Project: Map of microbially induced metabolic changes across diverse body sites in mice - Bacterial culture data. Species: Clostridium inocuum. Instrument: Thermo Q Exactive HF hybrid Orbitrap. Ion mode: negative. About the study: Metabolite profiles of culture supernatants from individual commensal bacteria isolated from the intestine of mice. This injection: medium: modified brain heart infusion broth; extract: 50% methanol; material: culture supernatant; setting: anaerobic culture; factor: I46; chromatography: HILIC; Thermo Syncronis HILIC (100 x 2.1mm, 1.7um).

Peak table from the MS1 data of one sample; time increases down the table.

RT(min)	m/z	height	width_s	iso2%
6.82	282.822	2.4e4	11	-
6.82	292.924	1.6e4	3	-
6.82	406.771	1.5e4	8	-
6.82	464.729	1.3e4	8	-
6.83	128.877	1.0e5	10	-
6.83	304.831	6.2e4	10	-
6.83	235.108	4.3e4	5	-
6.83	417.216	4.3e4	6	-
6.83	360.792	2.4e4	9	-
6.83	412.806	2.4e4	6	-
6.83	420.748	2.3e4	8	-
6.83	164.909	2.0e4	12	-
6.83	364.786	1.9e4	8	-
6.83	74.962	1.5e4	9	-
6.83	318.808	1.1e4	9	-
6.83	474.758	1.1e4	5	-
6.84	441.186	9.9e4	5	33
6.84	419.205	6.0e4	5	32
6.84	92.911	4.8e4	4	-
6.84	499.145	2.5e4	5	-
6.84	501.142	2.3e4	4	-
6.84	482.790	2.2e4	6	-
6.84	390.059	2.1e4	13	-
6.84	148.979	1.6e4	12	-
6.84	478.706	1.4e4	8	-
6.84	428.779	1.3e4	8	-
6.84	457.160	1.3e4	3	-
6.84	488.735	1.3e4	5	-
6.84	480.703	1.1e4	6	-
6.84	418.751	1.1e4	7	-
6.85	188.045	9.5e4	5	-
6.85	302.834	6.6e4	10	-
6.85	346.815	6.1e4	9	-
6.85	246.872	3.5e4	11	-
6.85	267.984	3.4e4	8	-
6.85	351.076	3.3e4	2	-
6.85	348.812	2.8e4	9	-
6.85	190.042	2.6e4	5	-
6.85	430.776	2.5e4	8	-
6.85	300.191	2.1e4	22	-
6.85	440.805	2.0e4	7	-
6.85	328.837	1.3e4	10	-
6.85	559.100	1.3e4	3	-
6.85	432.773	1.1e4	8	-
6.86	451.215	9.4e4	5	-
6.86	312.863	8.1e4	10	-
6.86	354.847	7.5e4	7	-
6.86	290.854	7.1e4	9	-
6.86	356.844	6.6e4	8	-
6.86	364.197	6.6e4	3	-
6.86	293.149	5.8e4	7	-
6.86	310.149	3.5e4	3	-
6.86	422.834	3.4e4	8	-
6.86	242.100	3.3e4	3	-
6.86	370.821	3.2e4	9	-
6.86	232.896	3.2e4	10	-
6.86	414.803	3.1e4	8	-
6.86	556.311	2.2e4	12	-
6.86	306.828	2.1e4	11	-
6.86	509.173	1.9e4	5	-
6.86	416.800	1.7e4	8	-
6.86	92.920	1.7e4	16	-
6.86	490.821	1.6e4	7	-
6.86	498.764	1.5e4	7	-
6.86	384.225	1.4e4	3	-
6.86	480.793	1.3e4	6	-
6.86	368.870	1.3e4	5	-
6.86	588.236	1.2e4	7	-
6.86	250.883	1.2e4	10	-
6.86	426.828	1.2e4	5	-
6.86	472.761	1.1e4	6	-
6.87	113.007	7.6e4	5	-
6.87	529.283	6.3e4	5	-
6.87	459.226	5.5e4	10	-
6.87	146.982	4.7e4	12	-
6.87	388.062	4.5e4	19	-
6.87	103.960	4.5e4	17	-
6.87	424.831	3.6e4	7	-
6.87	372.818	3.2e4	6	-
6.87	102.976	3.2e4	7	-
6.87	296.064	2.9e4	7	-
6.87	247.111	2.9e4	7	-
6.87	300.883	2.8e4	8	-
6.87	519.202	2.0e4	7	-
6.87	438.808	2.0e4	10	-
6.87	323.134	1.7e4	3	-
6.87	374.831	1.3e4	6	-
6.87	374.815	1.2e4	7	-
6.89	366.873	6.6e4	7	-
6.89	227.139	5.8e4	24	-
6.89	155.009	4.9e4	3	-
6.89	111.020	3.8e4	5	-
6.89	286.176	3.6e4	7	-
6.89	256.901	3.2e4	11	-
6.89	336.166	2.6e4	4	-
6.89	358.841	1.9e4	10	-
6.89	492.818	1.9e4	6	-
6.89	456.049	1.8e4	12	-
6.89	105.957	1.6e4	15	-
6.89	508.792	1.2e4	5	-
6.89	506.795	1.2e4	7	-
6.90	364.876	1.1e5	7	-
6.90	112.963	9.6e4	4	-
6.90	314.860	6.2e4	8	-
6.90	380.850	4.6e4	7	-
6.90	434.860	3.9e4	8	-
6.90	448.837	3.7e4	6	-
6.90	382.847	3.7e4	7	-
6.90	157.870	3.7e4	4	-
6.90	586.239	3.0e4	8	-
6.90	138.906	2.7e4	18	-
6.90	186.917	2.4e4	14	-
6.90	450.834	2.2e4	7	-
6.90	112.975	1.6e4	6	-
6.90	574.782	1.2e4	4	-
6.90	270.878	1.1e4	12	-
6.90	302.161	1.1e4	3	-
6.91	432.863	5.3e4	8	-
6.91	316.873	3.4e4	7	-
6.91	500.850	3.0e4	6	-
6.91	384.860	2.8e4	9	-
6.91	516.824	2.4e4	5	-
6.91	229.155	2.0e4	9	-
6.91	102.976	1.9e4	7	-
6.91	502.847	1.8e4	5	-
6.91	338.865	1.7e4	8	-
6.91	568.837	1.5e4	5	-
6.91	584.811	1.5e4	4	-
6.91	460.229	1.2e4	12	-
6.91	318.870	1.2e4	9	-
6.91	518.821	1.2e4	7	-
6.92	390.879	8.8e4	7	-
6.92	392.876	3.1e4	7	-
6.92	474.839	2.2e4	5	-
6.92	594.840	2.0e4	7	-
6.92	512.876	1.9e4	7	-
6.92	406.852	1.7e4	8	-
6.92	324.019	1.3e4	9	-
6.92	527.981	1.2e4	7	-
6.92	277.019	1.2e4	8	-
6.93	596.267	8.1e4	7	-
6.93	458.866	6.3e4	7	-
6.93	510.879	5.7e4	7	-
6.93	526.853	3.5e4	5	-
6.93	180.066	2.8e4	7	-
6.93	578.866	2.6e4	7	-
6.93	460.863	2.4e4	8	-
6.93	112.993	2.1e4	4	-
6.93	392.006	2.0e4	6	-
6.93	595.968	1.3e4	7	-
6.93	527.213	1.2e4	9	-
6.94	334.048	9.0e4	5	-
6.94	402.035	6.6e4	5	-
6.94	361.105	4.0e4	6	-
6.94	664.255	2.5e4	5	-
6.94	459.993	1.8e4	5	-
6.94	112.975	1.7e4	3	-
6.94	485.996	1.7e4	7	-
6.94	254.161	1.7e4	5	-
6.94	528.850	1.6e4	6	-
6.94	418.009	1.4e4	7	-
6.94	368.032	1.4e4	18	-
6.94	419.137	1.4e4	7	-
6.94	429.092	1.3e4	5	-
6.94	530.287	1.3e4	6	-
6.94	596.837	1.2e4	8	-
6.94	673.984	1.1e4	5	-
6.95	344.003	4.9e4	7	14
6.95	470.022	4.3e4	5	-
6.95	411.990	3.5e4	7	-
6.95	416.881	3.5e4	17	-
6.95	159.869	2.4e4	7	-
6.95	479.977	2.3e4	7	-
6.95	538.009	2.2e4	6	-
6.95	224.998	2.0e4	23	-
6.95	216.134	1.8e4	7	-
6.95	605.997	1.8e4	5	-
6.95	214.048	1.8e4	12	-
6.95	274.021	1.6e4	6	-
6.95	350.022	1.5e4	6	-
6.95	295.126	1.5e4	12	-
6.95	553.983	1.2e4	5	-
6.95	547.965	1.2e4	7	-
6.95	662.827	1.2e4	7	-
6.96	292.985	2.3e4	15	-
6.96	151.996	1.8e4	30	-
6.96	656.882	1.7e4	9	-
6.96	556.046	1.2e4	20	-
6.97	588.895	4.9e4	11	-
6.97	604.869	3.9e4	11	-
6.97	552.855	2.1e4	12	-
6.97	402.905	1.5e4	15	-
6.97	620.843	1.1e4	15	-
6.98	181.965	1.3e4	5	-
6.98	129.962	1.3e4	39	-
7.00	249.962	1.0e5	15	-
7.00	196.946	9.0e4	24	-
7.00	536.881	6.9e4	11	-
7.00	348.894	4.3e4	18	-
7.00	259.981	3.8e4	4	-
7.00	484.868	3.3e4	11	-
7.00	337.098	2.9e4	20	-
7.00	327.968	2.9e4	5	-
7.00	266.931	2.5e4	19	-
7.00	334.176	1.9e4	7	-
7.00	672.856	1.7e4	6	-
7.00	395.955	1.5e4	5	-
7.00	360.972	1.5e4	15	-
7.00	401.911	1.3e4	12	-
7.00	405.085	1.2e4	17	-
7.01	394.889	1.0e5	24	-
7.01	269.110	9.7e4	34	-
7.01	462.876	3.6e4	18	-
7.01	192.928	3.5e4	16	-
7.01	250.963	3.5e4	17	-
7.01	280.907	3.3e4	19	-
7.01	488.059	2.3e4	27	-
7.01	112.975	1.8e4	3	-
7.01	530.863	1.5e4	10	-
7.01	346.061	1.3e4	7	-
7.01	303.971	1.3e4	11	-
7.01	602.052	1.1e4	15	-
7.02	287.970	1.2e4	17	-
7.02	192.932	1.1e4	31	-
7.03	543.017	7.4e4	5	-
7.03	329.027	6.6e4	5	33
7.03	261.040	5.8e4	5	26
7.03	293.050	4.7e4	5	-
7.03	558.991	3.8e4	4	-
7.03	225.063	2.8e4	5	-
7.03	397.014	2.7e4	5	-
7.03	488.187	2.1e4	5	-
7.03	626.978	2.0e4	5	-
7.03	116.050	1.9e4	4	-
7.03	309.024	1.8e4	4	-
7.03	678.992	1.7e4	5	-
7.03	552.973	1.6e4	3	-
7.03	484.985	1.4e4	5	-
7.03	249.087	1.3e4	5	-
7.03	633.114	1.3e4	3	-
7.03	277.014	1.2e4	5	-
7.03	438.991	1.2e4	5	-
7.03	345.001	1.1e4	4	-
7.04	423.017	9.7e4	5	-
7.04	491.004	5.9e4	5	-
7.04	278.074	5.7e4	5	-
7.04	429.152	4.9e4	3	-
7.04	344.217	4.2e4	15	-
7.04	349.011	4.1e4	5	-
7.04	497.139	4.0e4	3	-
7.04	611.004	3.0e4	5	-
7.04	416.998	2.9e4	5	-
7.04	169.069	2.4e4	26	-
7.04	112.977	2.3e4	9	-
7.04	299.917	2.2e4	30	-
7.04	129.975	2.0e4	27	-
7.04	465.001	2.0e4	5	-
7.04	565.126	2.0e4	3	-
7.04	150.055	1.9e4	26	-
7.04	556.174	1.6e4	5	-
7.04	388.116	1.2e4	2	-
7.04	478.850	1.2e4	16	-
7.04	434.100	1.2e4	4	-
7.04	506.977	1.2e4	3	-
7.04	367.905	1.1e4	19	-
7.04	113.010	1.1e4	5	-
7.04	532.989	1.1e4	8	-
7.05	159.869	3.8e4	6	-
7.05	206.048	1.3e4	7	-
7.06	112.995	1.9e4	12	-
7.06	112.991	1.2e4	11	-
7.06	328.902	1.2e4	26	-
7.07	113.008	8.2e4	9	-
7.07	376.186	3.0e4	7	-
7.07	410.863	2.3e4	26	-
7.07	342.875	2.1e4	28	-
7.07	112.993	2.0e4	4	-
7.07	112.977	1.5e4	10	-
7.08	343.115	2.0e4	3	-
7.08	569.255	1.8e4	6	-
7.08	471.280	1.5e4	5	-
7.08	354.129	1.1e4	8	-
7.09	318.148	1.8e4	9	-
7.09	646.255	1.8e4	9	-
7.09	301.119	1.4e4	5	-
7.09	442.101	1.1e4	3	-
7.11	112.963	9.3e4	4	-
7.11	112.993	2.1e4	11	-
7.11	534.065	2.0e4	26	-
7.11	341.975	1.8e4	5	-
7.11	623.953	1.6e4	5	-
7.12	487.979	5.6e4	5	-
7.12	206.001	4.3e4	5	-
7.12	429.947	2.9e4	5	-
7.12	356.138	2.5e4	5	-
7.12	455.049	2.4e4	4	-
7.12	571.939	1.7e4	5	-
7.12	149.042	1.6e4	5	-
7.12	207.998	1.3e4	5	-
7.12	523.036	1.2e4	4	-
7.12	256.919	1.1e4	28	-
7.13	232.004	1.0e5	5	8
7.13	401.196	8.9e4	4	-
7.13	299.113	6.8e4	4	-
7.13	367.978	5.8e4	5	-
7.13	361.960	4.8e4	5	-
7.13	299.991	4.7e4	5	-
7.13	435.965	4.2e4	5	-
7.13	387.062	3.4e4	5	-
7.13	420.072	3.2e4	28	-
7.13	397.017	2.9e4	6	-
7.13	503.952	2.9e4	5	-
7.13	191.931	2.7e4	41	-
7.13	555.966	2.7e4	7	-
7.13	497.934	1.8e4	6	-
7.13	100.040	1.7e4	6	-
7.13	288.122	1.6e4	5	-
7.13	273.988	1.6e4	5	-
7.13	217.029	1.5e4	5	-
7.13	188.035	1.4e4	7	-
7.14	331.106	1.0e5	17	-
7.14	113.007	1.0e5	7	-
7.14	260.056	2.7e4	8	-
7.14	345.119	2.1e4	4	-
7.14	429.215	1.4e4	9	-
7.14	639.927	1.2e4	5	-
7.15	112.963	3.5e4	3	-
7.15	343.197	1.3e4	5	-
7.16	191.928	1.9e4	41	-
7.16	242.077	1.1e4	6	-
7.17	466.077	6.5e4	30	-
7.17	249.807	4.3e4	5	-
7.17	192.928	3.4e4	3	-
7.17	318.736	2.9e4	13	-
7.17	373.175	1.2e4	3	-
7.18	239.102	2.3e4	4	-
7.18	364.186	1.8e4	10	-
7.18	215.055	1.1e4	6	-
7.21	112.977	1.5e4	16	-
7.21	112.996	1.2e4	11	-
7.22	331.104	1.1e5	10	-
7.22	113.007	5.8e4	6	-
7.22	331.103	5.5e4	4	-
7.22	551.317	1.8e4	21	-
7.22	399.090	1.3e4	31	-
7.23	112.963	7.8e4	9	-
7.23	261.123	4.2e4	4	-
7.23	184.058	3.8e4	5	-
7.23	262.001	2.9e4	5	-
7.23	400.086	1.6e4	31	-
7.24	144.943	3.2e4	38	-
7.26	402.116	5.1e4	4	-
7.26	192.928	4.6e4	7	-
7.26	316.186	3.5e4	11	-
7.26	482.051	1.7e4	29	-
7.27	105.960	4.3e4	42	-
7.27	352.085	3.5e4	30	-
7.27	277.118	2.5e4	8	-
7.27	215.103	1.2e4	7	-
7.28	215.066	1.3e4	7	-
7.29	102.948	1.0e5	39	-
7.29	159.869	7.9e4	13	-
7.29	249.807	5.4e4	8	-
7.29	499.202	2.5e4	7	-
7.29	391.197	1.8e4	4	-
7.30	113.007	6.2e4	10	-
7.30	414.064	3.0e4	38	-
7.30	226.799	2.6e4	12	-
7.30	228.797	1.4e4	14	-
7.30	85.999	1.3e4	35	-
7.32	188.932	5.6e4	40	-
7.32	226.801	3.8e4	13	-
7.32	372.212	3.6e4	5	-
7.32	431.228	2.5e4	9	-
7.32	260.915	1.4e4	26	-
7.32	357.213	1.4e4	8	-
7.32	406.196	1.2e4	4	-
7.32	430.027	1.2e4	27	-
7.33	354.163	8.9e4	5	-
7.33	300.134	2.9e4	5	-
7.33	422.150	2.1e4	5	-
7.34	112.963	5.4e4	3	-
7.34	214.032	5.3e4	7	-
7.34	243.061	1.4e4	7	-
7.34	88.988	1.1e4	22	-
7.36	146.045	1.6e4	10	-
7.37	350.170	1.5e4	5	-
7.38	299.121	5.4e4	7	-
7.38	303.095	4.7e4	5	-
7.38	146.082	3.2e4	6	-
7.38	333.074	3.1e4	4	-
7.38	329.988	3.1e4	5	-
7.38	320.032	3.0e4	4	-
7.38	358.197	2.1e4	9	-
7.38	388.020	1.5e4	4	-
7.38	391.106	1.4e4	3	-
7.38	388.182	1.4e4	5	-
7.38	397.975	1.4e4	6	-
7.38	214.069	1.2e4	5	-
7.38	378.165	1.2e4	5	-
